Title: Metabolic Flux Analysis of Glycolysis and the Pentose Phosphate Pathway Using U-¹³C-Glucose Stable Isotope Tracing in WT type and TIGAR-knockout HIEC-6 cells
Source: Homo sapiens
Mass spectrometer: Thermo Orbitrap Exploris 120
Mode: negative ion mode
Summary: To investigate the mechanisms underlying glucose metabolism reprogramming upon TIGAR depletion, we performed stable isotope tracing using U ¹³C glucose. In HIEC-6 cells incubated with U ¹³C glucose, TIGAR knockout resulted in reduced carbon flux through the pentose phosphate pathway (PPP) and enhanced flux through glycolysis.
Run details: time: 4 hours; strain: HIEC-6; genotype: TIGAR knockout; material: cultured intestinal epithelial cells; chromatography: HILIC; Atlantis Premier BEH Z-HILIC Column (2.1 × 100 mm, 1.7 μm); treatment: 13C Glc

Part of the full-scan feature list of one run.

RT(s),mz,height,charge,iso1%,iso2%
269,473.0741,1.7e5,-,-,-
269,203.0205,5.4e5,-,-,-
269,251.0633,4.8e5,-,-,-
269,248.0532,2.1e5,-,-,-
269,581.1041,1.7e5,-,-,-
269,258.9870,2.7e5,-,-,-
269,253.0864,2.7e5,-,-,-
269,179.0561,2.2e5,-,-,-
269,809.1764,1.9e5,-,-,-
270,295.1023,3.3e5,-,-,-
270,646.1733,2.0e5,-,-,-
270,283.2643,2.2e5,-,-,-
270,495.1151,2.0e5,-,-,-
270,753.1998,1.8e5,-,-,-
270,182.9867,1.5e6,1,5,-
270,146.0590,1.5e6,-,-,-
270,817.2662,1.4e6,1,32,-
270,84.0455,1.1e6,-,-,-
270,314.1103,1.0e6,-,-,-
270,731.2180,9.1e5,1,30,-
270,985.3168,7.4e5,1,36,-
270,899.2689,4.7e5,1,27,-
270,330.0243,3.2e5,-,-,-
270,200.9973,2.9e5,-,-,-
270,335.0951,2.8e5,-,-,-
270,98.0248,2.7e5,-,-,-
270,199.9863,2.2e5,-,-,-
270,183.9869,2.2e5,-,-,-
270,98.9392,1.9e5,-,-,-
270,371.0716,1.7e5,-,-,-
270,997.2726,1.6e5,-,-,-
270,243.9761,1.3e6,-,-,-
270,244.9740,1.2e6,1,10,-
270,347.0506,7.3e5,1,11,35
270,348.0485,7.1e5,1,18,-
270,99.9496,6.7e5,-,-,-
270,493.1198,5.0e5,-,-,-
270,82.0298,4.9e5,-,-,-
270,101.9338,4.5e5,-,-,-
270,164.9762,3.9e5,-,-,-
270,662.1694,3.5e5,1,50,-
270,503.1459,2.5e5,-,-,-
270,830.2208,2.4e5,-,-,-
270,331.0220,2.3e5,-,-,-
270,998.2719,2.2e5,1,42,-
270,829.2218,1.9e5,-,-,-
271,494.1175,8.6e5,-,-,-
271,125.0357,8.0e5,-,-,-
271,129.0387,6.7e5,1,16,-
271,477.1191,6.0e5,-,-,-
271,329.0870,3.1e5,-,-,-
271,661.1707,3.0e5,-,-,-
271,132.9235,2.3e5,-,-,-
271,707.1736,1.8e5,-,-,-
271,539.1226,1.7e5,-,-,-
271,102.9320,1.7e5,-,-,-
271,833.2399,1.6e5,-,-,-
271,203.0866,1.4e6,-,-,-
271,563.1670,1.2e6,1,22,-
271,395.1160,1.0e6,1,17,-
271,201.0710,9.2e5,1,22,14
271,99.0564,2.8e5,-,-,-
271,585.1490,2.6e5,-,-,-
271,671.1971,2.4e5,-,-,-
271,516.0997,2.2e5,-,-,-
271,116.9209,2.2e5,-,-,-
271,167.0438,1.5e6,1,7,-
271,645.1701,5.9e5,-,-,-
271,245.9716,5.4e5,-,-,-
271,262.0006,4.7e5,-,-,-
271,813.2216,3.2e5,-,-,-
271,332.0197,1.7e5,-,-,-
271,684.1512,1.7e5,-,-,-
271,261.0027,3.1e5,-,-,-
272,322.1133,7.9e5,-,-,-
272,727.1734,3.0e5,1,25,-
272,895.2239,1.7e5,-,-,-
272,114.9493,4.8e5,-,-,-
272,142.9250,4.0e5,-,-,-
272,309.0681,3.2e5,-,-,-
272,499.1011,3.2e5,-,-,-
272,417.0980,2.1e5,-,-,-
272,161.9356,2.0e5,-,-,-
272,357.0769,1.7e5,-,-,-
272,723.1282,1.6e5,-,-,-
272,667.1519,1.6e5,-,-,-
272,249.0469,4.6e5,-,-,-
272,559.1221,3.8e5,-,-,-
272,228.0683,3.4e5,1,15,-
272,391.0710,3.3e5,-,-,-
272,168.9894,3.2e5,-,-,-
272,641.1252,2.6e5,1,25,-
272,205.0175,2.3e5,-,-,-
272,581.1042,1.9e5,1,30,-
272,663.1073,1.8e5,-,-,-
272,167.0438,1.5e6,-,-,-
272,154.9474,5.3e5,-,-,-
272,99.9258,4.4e5,-,-,-
272,331.0500,3.0e5,-,-,-
272,196.9943,1.6e5,-,-,-
